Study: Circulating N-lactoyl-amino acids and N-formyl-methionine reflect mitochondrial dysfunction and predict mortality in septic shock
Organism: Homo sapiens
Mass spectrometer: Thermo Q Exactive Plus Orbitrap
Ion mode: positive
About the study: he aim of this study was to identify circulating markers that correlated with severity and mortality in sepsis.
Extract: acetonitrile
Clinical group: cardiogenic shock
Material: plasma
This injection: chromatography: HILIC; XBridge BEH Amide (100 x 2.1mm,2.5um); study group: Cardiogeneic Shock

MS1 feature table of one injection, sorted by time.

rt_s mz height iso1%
202 330.227 2.6e5 -
202 551.336 2.3e5 -
202 478.627 1.2e5 -
202 248.128 1.1e5 -
202 89.441 6.3e4 -
204 312.130 8.4e5 -
204 870.525 4.7e5 85
204 180.088 3.3e5 -
204 892.538 2.8e5 75
204 272.185 2.8e5 -
204 212.074 7.9e4 -
204 269.074 7.4e4 -
205 601.706 4.1e5 -
205 849.515 3.8e5 -
205 415.303 6.6e4 -
206 601.037 8.9e5 -
206 229.082 3.4e5 -
206 585.270 2.6e5 39
206 211.071 1.9e5 -
206 157.061 1.5e5 -
206 97.028 1.2e5 -
206 152.057 7.9e4 -
206 257.113 4.4e4 -
207 100.112 8.5e5 -
207 616.047 4.4e5 -
207 257.149 3.1e5 -
207 181.060 2.9e5 -
207 133.049 2.2e5 -
207 251.102 1.8e5 -
207 175.053 1.6e5 -
207 156.077 1.5e5 -
207 200.139 8.6e4 -
207 254.117 7.4e4 -
207 223.096 7.0e4 -
207 169.061 4.8e4 -
207 204.123 4.3e4 -
208 159.051 1.5e5 -
208 160.133 1.3e5 -
210 601.371 7.2e5 -
210 139.050 3.0e5 -
210 125.163 2.9e5 -
210 259.092 2.0e5 -
210 602.040 1.7e5 -
210 111.055 1.6e5 -
210 479.228 1.6e5 -
210 224.128 1.5e5 -
210 893.542 1.2e5 -
210 153.066 1.1e5 -
210 318.227 9.6e4 -
210 122.023 7.3e4 -
210 223.071 6.3e4 -
210 127.073 6.0e4 -
211 665.244 4.0e5 33
211 630.388 3.3e5 87
211 616.381 2.3e5 -
211 122.096 2.1e5 -
211 645.063 2.0e5 79
211 99.055 1.8e5 -
211 914.552 1.6e5 79
211 936.565 9.8e4 105
211 303.086 9.0e4 -
211 138.074 8.9e4 -
211 104.107 8.3e4 -
211 317.149 5.7e4 -
211 581.021 5.5e4 -
211 155.070 5.2e4 -
211 87.092 4.9e4 -
212 615.712 4.8e5 -
212 603.292 4.6e5 36
212 621.303 2.4e5 33
212 377.145 1.8e5 -
212 583.323 1.5e5 -
212 487.283 1.5e5 -
212 361.273 8.8e4 -
212 601.335 8.6e4 -
212 638.329 7.4e4 -
212 285.026 6.0e4 -
212 404.300 5.2e4 -
213 126.066 5.8e5 -
213 258.170 3.0e5 -
213 133.032 2.0e5 -
213 102.128 1.2e5 -
213 581.308 7.7e4 -
213 99.044 6.3e4 -
213 110.071 5.3e4 -
215 163.042 1.0e6 8
215 150.112 7.4e5 -
215 298.114 4.8e5 9
215 485.267 4.6e5 24
215 154.072 3.1e5 -
215 633.356 1.5e5 -
215 579.292 1.3e5 -
215 589.301 1.2e5 42
215 230.046 9.2e4 -
215 597.303 9.1e4 -
215 207.049 5.2e4 -
216 182.067 4.0e5 -
216 112.051 3.3e5 -
216 303.170 1.5e5 -
216 158.117 1.1e5 -
216 206.045 9.2e4 -
216 507.046 8.8e4 -
216 81.033 7.2e4 -
217 245.149 5.0e5 -
217 227.175 3.4e5 -
217 197.128 9.4e4 -
217 245.095 8.8e4 -
217 510.251 6.4e4 -
217 169.133 5.2e4 -
217 230.140 4.4e4 -
218 478.197 9.1e5 28
218 432.310 8.8e5 28
218 464.191 6.0e5 21
218 91.054 4.1e5 -
218 449.337 3.6e5 25
218 344.041 2.0e5 -
218 454.292 1.7e5 32
218 366.111 1.6e5 -
218 369.129 1.6e5 -
218 129.055 1.5e5 -
218 585.356 1.3e5 -
218 83.049 1.2e5 -
218 397.044 1.2e5 -
218 483.252 1.1e5 -
218 645.732 1.1e5 -
218 458.347 1.1e5 -
218 254.102 1.1e5 -
218 219.076 1.1e5 -
218 339.047 1.1e5 -
218 334.092 9.8e4 -
218 461.283 9.2e4 42
218 509.335 8.8e4 -
218 450.321 8.4e4 -
218 158.081 7.6e4 -
218 111.092 7.3e4 -
218 439.269 7.1e4 -
218 167.091 6.6e4 -
218 873.074 5.7e4 -
218 270.079 5.4e4 -
218 95.085 5.3e4 -
218 101.060 4.9e4 -
218 646.066 4.8e4 -
220 342.044 7.4e5 -
220 391.053 7.0e5 -
220 393.050 6.7e5 -
220 179.040 6.2e5 -
220 285.047 5.4e5 -
220 442.059 4.5e5 -
220 150.055 3.7e5 -
220 283.050 3.6e5 -
220 148.043 3.4e5 -
220 287.044 3.4e5 -
220 503.050 2.4e5 -
220 83.060 2.2e5 -
220 181.037 2.1e5 -
220 630.420 1.9e5 36
220 283.007 1.7e5 -
220 383.330 1.5e5 -
220 605.061 1.5e5 24
220 285.005 1.4e5 -
220 141.999 1.0e5 -
220 226.107 7.7e4 -
220 656.068 7.4e4 -
220 401.341 7.3e4 -
220 609.055 7.2e4 -
220 603.064 6.9e4 -
220 505.309 6.6e4 64
220 88.063 5.6e4 -
220 253.133 5.4e4 -
220 107.049 5.3e4 -
220 958.578 4.3e4 110
220 123.989 4.2e4 -
221 248.091 1.1e6 13
221 448.050 8.6e5 -
221 129.066 7.6e5 6
221 499.056 7.2e5 -
221 177.043 6.5e5 -
221 247.108 6.4e5 -
221 497.059 5.5e5 -
221 501.053 5.2e5 -
221 147.076 5.1e5 -
221 136.076 4.4e5 -
221 332.243 4.1e5 21
221 395.047 3.6e5 -
221 450.047 3.4e5 -
221 389.056 3.2e5 -
221 707.075 3.0e5 -
221 147.065 2.6e5 -
221 266.115 2.6e5 -
221 552.059 2.6e5 -
221 304.129 2.5e5 -
221 554.056 2.2e5 39
221 495.062 2.0e5 -
221 721.054 1.8e5 -
221 553.058 1.7e5 -
221 301.139 1.7e5 -
221 158.154 1.6e5 -
221 171.076 1.6e5 -
221 459.252 1.5e5 -
221 649.322 1.5e5 44
221 551.061 1.4e5 -
221 550.061 1.4e5 -
221 79.228 1.3e5 -
221 111.044 1.3e5 -
221 302.102 1.3e5 -
221 101.071 1.3e5 -
221 232.043 1.2e5 -
221 79.006 1.1e5 -
221 289.041 1.1e5 -
221 79.450 1.1e5 -
221 128.045 1.0e5 -
221 505.047 1.0e5 -
221 649.250 1.0e5 -
221 445.053 9.6e4 -
221 483.296 9.0e4 59
221 219.113 8.5e4 -
221 452.044 8.4e4 -
221 874.073 8.3e4 66
221 412.305 8.0e4 -
221 92.057 7.9e4 -
221 235.108 7.3e4 -
221 341.044 6.2e4 -
221 599.248 5.9e4 -
221 378.176 5.7e4 -
221 71.060 5.6e4 -
221 79.672 5.4e4 -
221 872.074 5.4e4 -
221 689.424 5.3e4 -
221 78.784 5.0e4 -
221 71.037 4.9e4 -
221 510.570 4.2e4 -
222 456.331 5.0e5 26
222 302.122 3.9e5 -
222 113.107 3.2e5 -
222 224.091 2.8e5 -
222 593.333 2.8e5 34
222 127.050 2.4e5 -
222 207.113 2.3e5 -
222 126.022 2.0e5 -
222 471.176 1.7e5 -
222 76.039 1.6e5 -
222 313.085 1.5e5 -
222 596.249 1.4e5 44
222 182.081 1.4e5 -
222 559.341 1.4e5 -
222 660.069 1.2e5 -
222 335.123 1.2e5 -
222 205.064 1.1e5 -
222 217.107 1.0e5 -
222 160.097 9.2e4 -
222 120.011 9.0e4 -
222 168.032 8.5e4 -
222 178.086 7.9e4 -
222 307.129 7.8e4 -
222 141.066 7.7e4 -
222 527.322 7.2e4 -
222 199.144 7.1e4 -
222 198.043 6.5e4 -
222 159.076 6.2e4 -
222 120.081 4.3e4 -
223 170.117 7.0e5 -
223 188.128 2.3e5 -
223 98.071 1.8e5 -
223 168.065 1.6e5 -
223 272.185 1.5e5 -
223 142.123 1.3e5 -
223 330.227 1.2e5 -
223 204.087 1.0e5 -
223 246.123 9.8e4 -
223 659.738 9.6e4 75
223 88.087 7.1e4 -
223 123.055 6.7e4 -
223 236.095 6.4e4 -
223 145.032 6.3e4 -
223 107.085 5.5e4 -
224 169.061 5.0e5 -
224 113.060 4.7e5 -
224 74.096 4.5e5 -
224 182.048 3.4e5 -
224 170.970 2.4e5 -
224 144.982 1.2e5 -
224 255.097 9.4e4 -
224 294.135 7.9e4 -
224 186.076 5.7e4 -
224 146.980 5.3e4 -
224 190.107 5.2e4 -
224 135.080 4.9e4 -
226 337.175 2.3e5 -
226 101.107 1.4e5 -
226 238.107 1.4e5 -
226 557.324 1.2e5 -
226 198.087 1.1e5 -
226 131.058 8.0e4 -
226 221.041 6.9e4 -
226 303.134 6.4e4 -
226 122.060 5.5e4 -
226 268.102 4.8e4 -
226 190.144 4.4e4 -
227 196.060 1.0e6 10
227 175.071 8.6e5 7
227 271.092 6.6e5 14
227 430.295 6.1e5 26
227 448.305 5.5e5 29
227 483.342 3.0e5 28
227 412.284 2.2e5 -
227 102.066 1.7e5 -
227 229.155 9.6e4 -
228 301.118 9.3e5 -
228 633.255 7.2e5 42
228 285.123 3.5e5 19
228 254.220 2.9e5 -
228 555.310 2.7e5 28
228 366.112 2.5e5 -
228 244.065 2.4e5 -
228 150.112 2.3e5 -
228 414.053 2.2e5 -
228 85.028 2.2e5 -
228 286.140 2.1e5 -
228 488.298 2.0e5 -
228 120.044 1.9e5 -
228 252.125 1.7e5 -
228 533.325 1.5e5 -
228 576.101 1.5e5 -
228 616.405 1.4e5 -
228 256.224 1.3e5 -
228 479.229 1.2e5 -
228 454.316 1.1e5 -
228 387.325 1.1e5 -
228 138.055 1.1e5 -
228 269.059 8.4e4 -
228 285.083 7.8e4 -
228 497.050 7.7e4 -
228 160.043 7.1e4 -
228 243.069 6.9e4 -
228 598.265 6.1e4 -
228 393.223 6.0e4 -
228 315.080 5.4e4 -
228 283.108 5.4e4 -
228 153.029 5.1e4 -
228 170.056 4.6e4 -
229 124.087 6.1e5 6
229 128.071 5.4e5 -
229 180.102 4.9e5 11
229 186.112 4.2e5 -
229 189.069 3.0e5 -
229 112.039 1.6e5 -
229 635.048 1.3e5 -
229 475.171 1.2e5 -
229 305.149 1.1e5 -
229 323.171 1.1e5 -
229 620.372 8.4e4 110
229 221.092 8.3e4 -
229 761.302 7.8e4 -
229 408.179 7.8e4 -
229 187.096 7.6e4 -
229 277.209 7.2e4 -
229 317.056 6.7e4 -
229 284.116 6.7e4 -
229 231.134 5.8e4 -
229 482.192 5.3e4 -
229 183.076 5.3e4 -
229 635.717 5.3e4 -
229 90.055 4.9e4 -
229 254.824 4.8e4 -
229 605.696 4.5e4 89
229 229.118 4.4e4 -
230 100.022 4.0e5 -
230 269.138 3.5e5 -
230 531.309 3.2e5 33
230 337.142 1.9e5 17
230 649.723 1.3e5 105
230 570.320 1.1e5 -
230 274.119 1.1e5 -
230 198.862 6.9e4 -
230 264.054 6.9e4 -
230 156.077 5.4e4 -
230 239.106 4.6e4 -
232 162.055 6.2e5 -
232 143.107 2.3e5 -
232 206.118 2.2e5 -
232 679.074 2.0e5 -
232 309.133 1.7e5 -
232 302.196 1.7e5 -
232 118.065 1.6e5 -
232 664.399 1.6e5 112
232 300.057 1.2e5 -
232 360.069 9.5e4 -
232 131.070 8.3e4 -
232 347.185 8.2e4 -
232 196.865 7.8e4 -
232 553.294 7.6e4 -
232 296.151 6.8e4 -
232 251.128 6.7e4 -
232 125.096 6.6e4 -
232 256.820 5.5e4 -
232 345.003 5.2e4 -
232 841.277 5.1e4 -
232 270.135 4.7e4 -
232 614.261 4.3e4 -
233 122.081 1.1e6 5
